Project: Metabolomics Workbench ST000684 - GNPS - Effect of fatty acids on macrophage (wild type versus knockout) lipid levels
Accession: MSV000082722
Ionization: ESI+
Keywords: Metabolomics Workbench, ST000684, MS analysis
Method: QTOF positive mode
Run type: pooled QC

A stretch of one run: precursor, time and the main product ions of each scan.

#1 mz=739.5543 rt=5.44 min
(184.0706,46%)
(550.5040,16%)
(680.4293,11%)
(722.5203,29%)
(726.5809,13%)
(727.5190,11%)
(727.5728,13%)
(730.5364,100%)
(731.5380,97%)
(732.5616,13%)

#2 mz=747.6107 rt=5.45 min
(184.0724,54%)
(301.1414,43%)
(469.3648,31%)
(689.5581,100%)
(729.5917,6%)

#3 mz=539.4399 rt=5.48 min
(59.0624,25%)
(88.1136,8%)
(149.0921,6%)
(252.1121,6%)
(261.1238,7%)
(495.3145,8%)
(522.4059,21%)
(522.4276,9%)
(522.4599,6%)
(539.4407,100%)

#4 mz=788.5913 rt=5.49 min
(184.0730,13%)
(730.5404,100%)
(788.5930,23%)

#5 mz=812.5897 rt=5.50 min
(184.0727,13%)
(754.5379,100%)
(794.6024,10%)
(812.5935,36%)

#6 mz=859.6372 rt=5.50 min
(413.2662,100%)
(469.3418,16%)
(469.3717,9%)
(741.5465,4%)
(801.5753,5%)
(801.6299,6%)

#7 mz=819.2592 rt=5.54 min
(59.0624,6%)
(184.0729,3%)
(678.4761,2%)
(737.5405,4%)
(737.5737,7%)
(759.5859,4%)
(760.4495,8%)
(761.5441,2%)
(784.4896,3%)
(819.2639,100%)

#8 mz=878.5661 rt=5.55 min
(601.5195,100%)
(860.6159,5%)
(861.5491,15%)
(878.5533,49%)

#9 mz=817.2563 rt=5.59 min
(179.1060,6%)
(184.0729,20%)
(219.1739,16%)
(730.5424,14%)
(758.5599,21%)
(759.5661,100%)
(778.5318,6%)
(779.5391,6%)
(800.5255,15%)
(817.2613,27%)

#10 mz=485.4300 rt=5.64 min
(59.0632,30%)
(450.4285,7%)
(468.4357,3%)
(485.4326,100%)

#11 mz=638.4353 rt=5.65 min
(335.1751,5%)
(453.1285,6%)
(509.1847,23%)
(565.2476,16%)
(621.3128,100%)
(638.4370,14%)

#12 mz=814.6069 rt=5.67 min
(184.0729,13%)
(756.5547,100%)
(814.6026,29%)

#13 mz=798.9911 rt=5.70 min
(184.0697,100%)
(478.3204,31%)
(769.0044,8%)
(780.5980,8%)

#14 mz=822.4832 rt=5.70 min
(184.0699,4%)
(184.0777,3%)
(219.1746,2%)
(637.5264,11%)
(704.5706,4%)
(704.5934,9%)
(705.5881,3%)
(764.5563,11%)
(780.5566,2%)
(822.4865,100%)

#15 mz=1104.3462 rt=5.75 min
(184.0722,18%)
(542.4860,6%)
(666.4721,8%)
(703.5746,100%)
(704.5765,26%)
(725.5579,88%)
(726.5677,25%)
(780.5484,11%)
(802.5422,22%)
(1104.3311,35%)

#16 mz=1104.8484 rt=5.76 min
(184.0721,19%)
(666.4837,10%)
(703.5751,100%)
(704.5789,34%)
(725.5577,88%)
(726.5620,31%)
(727.5642,7%)
(780.5575,5%)
(802.5325,5%)
(1104.8361,53%)

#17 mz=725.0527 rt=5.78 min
(542.4905,60%)
(666.4841,100%)

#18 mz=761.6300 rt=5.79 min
(184.0728,23%)
(703.5749,100%)
(761.6257,18%)

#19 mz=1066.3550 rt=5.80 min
(184.0743,19%)
(666.4866,14%)
(703.5778,100%)
(704.5763,61%)
(705.5925,8%)
(725.5533,60%)
(726.5561,37%)
(1066.3519,43%)

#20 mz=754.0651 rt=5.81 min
(184.0728,47%)
(542.4913,13%)
(621.4852,12%)
(666.4857,21%)
(703.5745,69%)
(704.5811,17%)
(725.5536,100%)
(726.5609,21%)
(745.4838,13%)
(754.0567,16%)

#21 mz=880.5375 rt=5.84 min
(502.3299,3%)
(520.5076,5%)
(521.5134,13%)
(539.5182,3%)
(600.3026,2%)
(603.5330,41%)
(820.5209,4%)
(845.6200,21%)
(863.6266,38%)
(880.5400,100%)

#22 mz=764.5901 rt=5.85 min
(184.0724,25%)
(579.5251,5%)
(623.5071,9%)
(706.5375,100%)

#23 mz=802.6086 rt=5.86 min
(184.0734,14%)
(219.1740,18%)
(220.1782,8%)
(744.5563,100%)

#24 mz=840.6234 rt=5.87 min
(184.0731,11%)
(782.5715,100%)
(840.6229,20%)

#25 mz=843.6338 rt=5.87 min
(184.0733,15%)
(185.0749,4%)
(756.5559,42%)
(784.5782,20%)
(785.5784,100%)

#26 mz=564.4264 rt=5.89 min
(120.9941,29%)
(193.0173,16%)
(211.0210,4%)
(289.1833,22%)
(361.1982,14%)
(379.2145,16%)
(547.4039,82%)
(547.4420,9%)
(564.4312,100%)

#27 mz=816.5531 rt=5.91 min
(184.0735,4%)
(611.4938,1%)
(633.4828,13%)
(729.5980,2%)
(733.5630,1%)
(757.4734,14%)
(758.5643,6%)
(804.5514,1%)
(805.5573,1%)
(816.5566,100%)

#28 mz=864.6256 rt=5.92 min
(184.0726,11%)
(806.5690,100%)
(864.6242,27%)

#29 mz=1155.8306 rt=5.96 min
(692.4819,6%)
(692.5102,9%)
(751.5761,91%)
(752.5939,16%)
(754.5114,8%)
(754.5438,15%)
(755.5416,11%)
(828.5438,29%)
(829.5464,8%)
(1155.8270,100%)

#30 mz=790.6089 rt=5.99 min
(184.0721,17%)
(369.3503,14%)
(404.3893,5%)
(649.5227,5%)
(732.5537,100%)

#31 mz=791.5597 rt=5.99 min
(184.0726,14%)
(369.3500,8%)
(370.3548,8%)
(732.5554,7%)
(733.5547,100%)
(754.5407,5%)

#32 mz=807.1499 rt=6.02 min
(124.9996,8%)
(184.0723,100%)
(185.0750,34%)
(804.9964,14%)

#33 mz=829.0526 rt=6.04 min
(184.0716,4%)
(624.5118,9%)
(645.4850,36%)
(646.4886,77%)
(769.4748,33%)
(770.4814,100%)
(770.5759,4%)
(771.5743,15%)

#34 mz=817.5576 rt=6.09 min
(184.0725,13%)
(758.5704,8%)
(759.5723,100%)

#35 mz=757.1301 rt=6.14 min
(184.0724,100%)
(185.0764,24%)
(186.0767,6%)

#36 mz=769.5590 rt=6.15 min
(184.0718,29%)
(597.4822,14%)
(721.4781,17%)
(758.5693,100%)
(759.5733,24%)

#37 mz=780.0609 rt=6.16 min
(146.9813,8%)
(184.0722,17%)
(575.5037,20%)
(597.4847,75%)
(721.4783,100%)
(758.5687,23%)
(759.5724,33%)
(760.5743,20%)

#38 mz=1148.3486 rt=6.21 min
(184.0718,7%)
(721.4785,9%)
(758.5677,86%)
(759.5718,18%)
(780.5516,100%)
(781.5534,23%)
(1148.3395,19%)

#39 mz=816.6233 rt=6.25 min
(184.0725,20%)
(758.5699,100%)
(808.5844,11%)

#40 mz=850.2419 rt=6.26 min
(184.0722,13%)
(341.0204,12%)
(355.0692,33%)
(371.1002,19%)
(429.0858,19%)
(445.1189,19%)
(651.5409,13%)
(790.5875,35%)
(792.5880,100%)
(850.2470,76%)

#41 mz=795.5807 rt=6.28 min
(184.0715,28%)
(623.5002,12%)
(747.5001,14%)
(748.4902,6%)
(784.5848,100%)
(785.5865,33%)
(795.5805,42%)

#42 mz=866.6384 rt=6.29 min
(184.0720,10%)
(808.5843,100%)
(866.6332,24%)

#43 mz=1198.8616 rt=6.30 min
(623.5073,6%)
(747.4955,10%)
(784.5809,38%)
(806.5626,100%)
(807.5599,23%)
(807.5876,13%)
(808.5817,22%)
(830.5649,16%)
(830.5961,6%)
(1198.8491,58%)

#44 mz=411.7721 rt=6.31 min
(86.0959,6%)
(163.0144,11%)
(295.1920,8%)
(319.1971,56%)
(320.1982,8%)
(321.2116,8%)
(345.2096,100%)
(346.2115,17%)
(394.3762,5%)
(411.7739,31%)

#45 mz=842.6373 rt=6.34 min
(184.0736,12%)
(784.5858,100%)
(842.6370,21%)

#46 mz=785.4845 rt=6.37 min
(124.9992,9%)
(184.0719,100%)
(184.9612,5%)
(185.0744,40%)
(783.0832,20%)

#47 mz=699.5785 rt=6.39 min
(184.0717,16%)
(264.2704,6%)
(335.2563,5%)
(336.2583,2%)
(364.2740,2%)
(516.5139,7%)
(640.5121,5%)
(682.5096,11%)
(699.5783,100%)

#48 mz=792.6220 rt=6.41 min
(184.0731,100%)
(651.5324,11%)
(734.5711,47%)
(784.5868,5%)

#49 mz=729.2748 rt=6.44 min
(184.0727,100%)

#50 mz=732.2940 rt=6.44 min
(124.9994,5%)
(184.0726,100%)
(185.0754,41%)
(714.5976,14%)
(730.2722,5%)

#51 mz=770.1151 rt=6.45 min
(184.0729,72%)
(185.0757,19%)
(186.0775,6%)
(579.5327,20%)
(580.5376,39%)
(581.5416,100%)
(753.5520,13%)

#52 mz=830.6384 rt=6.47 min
(184.0723,13%)
(647.4971,4%)
(771.4993,4%)
(772.5849,100%)

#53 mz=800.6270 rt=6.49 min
(184.0730,27%)
(742.5760,100%)
(768.5900,5%)

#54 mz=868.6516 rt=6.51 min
(184.0730,10%)
(810.6030,100%)
(868.6514,26%)

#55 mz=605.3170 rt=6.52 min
(117.0099,5%)
(347.1784,2%)
(575.3051,30%)
(605.3123,100%)

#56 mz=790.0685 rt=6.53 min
(184.0733,9%)
(605.5490,100%)
(607.5043,7%)
(649.5179,5%)
(731.4957,43%)

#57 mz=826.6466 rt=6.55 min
(184.0734,15%)
(768.5884,100%)
(826.6387,52%)

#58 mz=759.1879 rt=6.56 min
(184.0730,100%)
(185.0757,27%)
(186.0770,8%)

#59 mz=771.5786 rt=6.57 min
(184.0736,79%)
(185.0757,12%)
(599.5013,9%)
(723.4943,14%)
(760.5852,100%)
(761.5889,32%)

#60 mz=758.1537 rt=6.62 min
(184.0728,100%)
(185.0759,17%)
(740.6108,6%)

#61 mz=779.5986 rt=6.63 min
(184.0732,6%)
(478.3284,2%)
(504.3451,3%)
(577.5236,1%)
(596.5386,10%)
(638.5487,2%)
(639.5323,1%)
(720.5297,18%)
(760.5865,2%)
(779.5994,100%)

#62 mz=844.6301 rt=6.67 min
(184.0732,11%)
(786.6016,100%)

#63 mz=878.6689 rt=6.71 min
(184.0703,29%)
(579.5146,21%)
(795.6117,23%)
(820.6093,96%)
(820.6392,100%)
(821.6428,7%)

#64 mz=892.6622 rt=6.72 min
(184.0729,25%)
(568.5591,10%)
(810.6022,64%)
(834.6030,100%)
(835.6210,8%)
(836.5972,18%)
(836.6368,8%)
(874.6578,17%)
(874.6964,12%)
(892.6698,62%)

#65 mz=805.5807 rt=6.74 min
(184.0738,2%)
(502.3282,15%)
(503.3294,2%)
(506.3608,14%)
(603.5341,5%)
(663.4386,4%)
(663.9414,2%)
(765.4553,2%)
(786.6031,3%)
(805.5740,100%)

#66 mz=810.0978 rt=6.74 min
(125.0006,9%)
(184.0735,100%)
(184.9630,5%)
(524.3724,8%)
(808.0148,22%)

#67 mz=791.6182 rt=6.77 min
(184.0720,8%)
(185.0765,3%)
(186.0773,5%)
(187.0804,1%)
(605.5490,1%)
(606.5511,5%)
(651.5333,14%)
(791.6156,100%)

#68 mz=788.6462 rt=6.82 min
(124.9999,6%)
(184.0727,100%)
(185.0758,55%)
(186.0775,28%)
(786.0893,11%)

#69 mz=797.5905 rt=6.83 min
(184.0733,100%)
(185.0763,14%)
(625.5170,7%)
(749.5097,9%)
(786.6006,64%)
(787.6028,22%)

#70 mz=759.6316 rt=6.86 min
(184.0732,100%)
(185.0749,10%)

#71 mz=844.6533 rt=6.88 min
(184.0726,12%)
(786.6022,100%)
(787.6010,4%)
(788.6093,6%)
(844.6525,39%)

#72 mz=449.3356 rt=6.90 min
(59.0635,95%)
(407.3837,27%)
(449.3359,100%)

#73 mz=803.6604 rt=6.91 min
(184.0726,18%)
(185.0753,1%)
(413.2682,1%)
(603.5325,2%)
(744.5803,3%)
(745.5958,23%)
(746.5984,1%)
(803.6529,100%)

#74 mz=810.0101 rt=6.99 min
(184.0721,100%)
(784.5872,5%)

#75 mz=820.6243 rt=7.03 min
(184.0730,21%)
(762.6029,74%)
(820.6258,100%)

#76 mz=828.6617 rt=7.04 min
(184.0729,15%)
(770.6077,100%)
(828.6596,44%)

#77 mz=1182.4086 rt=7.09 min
(631.4938,14%)
(759.6336,11%)
(781.6277,28%)
(782.6213,19%)
(796.6309,22%)
(807.6260,10%)
(808.6447,10%)
(810.6077,18%)
(818.5870,10%)
(1182.4138,100%)

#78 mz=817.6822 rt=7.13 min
(184.0724,23%)
(465.3495,4%)
(759.5399,3%)
(759.5798,2%)
(759.6359,21%)
(788.6133,1%)
(799.6703,3%)
(817.6741,100%)

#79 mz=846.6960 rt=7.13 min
(184.0729,12%)
(788.6157,100%)

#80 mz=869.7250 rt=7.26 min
(184.0723,15%)
(811.6688,100%)
(869.7183,22%)

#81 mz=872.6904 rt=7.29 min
(184.0726,22%)
(814.6325,100%)

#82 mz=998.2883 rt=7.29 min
(281.0491,6%)
(341.0186,7%)
(355.0693,17%)
(371.0998,19%)
(429.0899,15%)
(445.1207,12%)
(503.1040,6%)
(519.1393,2%)
(963.2519,9%)
(998.2924,100%)

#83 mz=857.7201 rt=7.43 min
(184.0730,15%)
(799.6695,100%)
(857.7151,26%)

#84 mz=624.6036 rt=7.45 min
(59.0622,11%)
(327.2491,5%)
(327.2738,4%)
(463.3787,2%)
(547.4846,3%)
(548.5367,4%)
(575.5443,3%)
(589.5099,21%)
(606.5861,2%)
(624.6033,100%)

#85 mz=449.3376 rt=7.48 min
(59.0628,52%)
(162.9445,2%)
(222.0185,2%)
(262.2559,2%)
(419.3145,16%)
(419.8119,9%)
(449.3351,100%)

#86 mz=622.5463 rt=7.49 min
(325.2722,11%)
(337.2721,7%)
(587.5037,100%)
(605.5047,9%)
(605.5273,4%)
(622.5552,26%)

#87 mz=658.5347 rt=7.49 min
(183.1131,7%)
(184.0726,26%)
(283.0136,10%)
(311.0372,11%)
(311.0562,8%)
(311.2413,14%)
(313.2719,66%)
(593.3615,13%)
(623.4993,100%)
(641.5236,50%)

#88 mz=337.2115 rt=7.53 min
(59.0630,100%)
(279.0894,5%)
(337.2117,60%)

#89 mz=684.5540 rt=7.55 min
(293.2262,9%)
(311.2362,7%)
(339.2886,49%)
(385.2623,5%)
(610.3992,5%)
(611.3888,5%)
(649.5222,50%)
(667.4686,22%)
(667.5295,30%)
(684.5602,100%)

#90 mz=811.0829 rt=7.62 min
(184.0720,32%)
(626.5845,19%)
(627.5865,58%)
(628.5911,37%)
(652.5870,6%)
(750.5801,21%)
(751.5788,95%)
(752.5815,100%)
(776.5870,9%)
(787.6684,36%)

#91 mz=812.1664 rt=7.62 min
(184.0735,92%)
(628.5949,19%)
(751.5910,22%)
(752.5817,28%)
(753.5872,55%)
(787.6694,64%)
(788.6757,62%)
(809.6526,100%)
(810.6581,99%)
(812.1667,43%)

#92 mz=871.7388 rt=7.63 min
(184.0728,16%)
(813.6854,100%)
(871.7372,17%)

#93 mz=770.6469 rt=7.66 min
(184.0706,5%)
(236.2356,12%)
(250.2530,8%)
(572.5807,12%)
(590.5845,39%)
(608.5992,5%)
(752.6417,81%)
(770.6411,100%)

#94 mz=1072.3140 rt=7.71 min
(281.0508,4%)
(341.0168,4%)
(355.0691,16%)
(371.1020,13%)
(429.0889,10%)
(445.1220,10%)
(503.1024,4%)
(519.1361,2%)
(1037.2703,7%)
(1072.3081,100%)

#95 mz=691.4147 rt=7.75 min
(301.1397,34%)
(413.2671,100%)
(691.4199,44%)

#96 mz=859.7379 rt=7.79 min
(184.0731,16%)
(801.6863,100%)
(859.7318,24%)

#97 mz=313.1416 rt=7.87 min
(57.0769,4%)
(91.0551,100%)
(149.0222,92%)
(205.0842,24%)
(239.0720,10%)
(239.2362,4%)
(313.1391,48%)

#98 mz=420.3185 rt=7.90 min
(149.0188,6%)
(162.9466,13%)
(222.0139,8%)
(264.2668,11%)
(313.0086,14%)
(325.0367,18%)
(403.2355,8%)
(411.3113,17%)
(411.8107,7%)
(420.3231,100%)

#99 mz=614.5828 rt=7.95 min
(313.2722,10%)
(314.2771,17%)
(315.2795,12%)
(339.2881,9%)
(340.2925,17%)
(341.2953,14%)
(579.5261,100%)
(597.5358,6%)

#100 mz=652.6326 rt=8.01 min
(263.2369,8%)
(355.2826,78%)
(379.2839,39%)
(407.3130,17%)
(435.3466,18%)
(519.4478,11%)
(547.4670,17%)
(575.4969,20%)
(617.5519,13%)
(652.6302,100%)
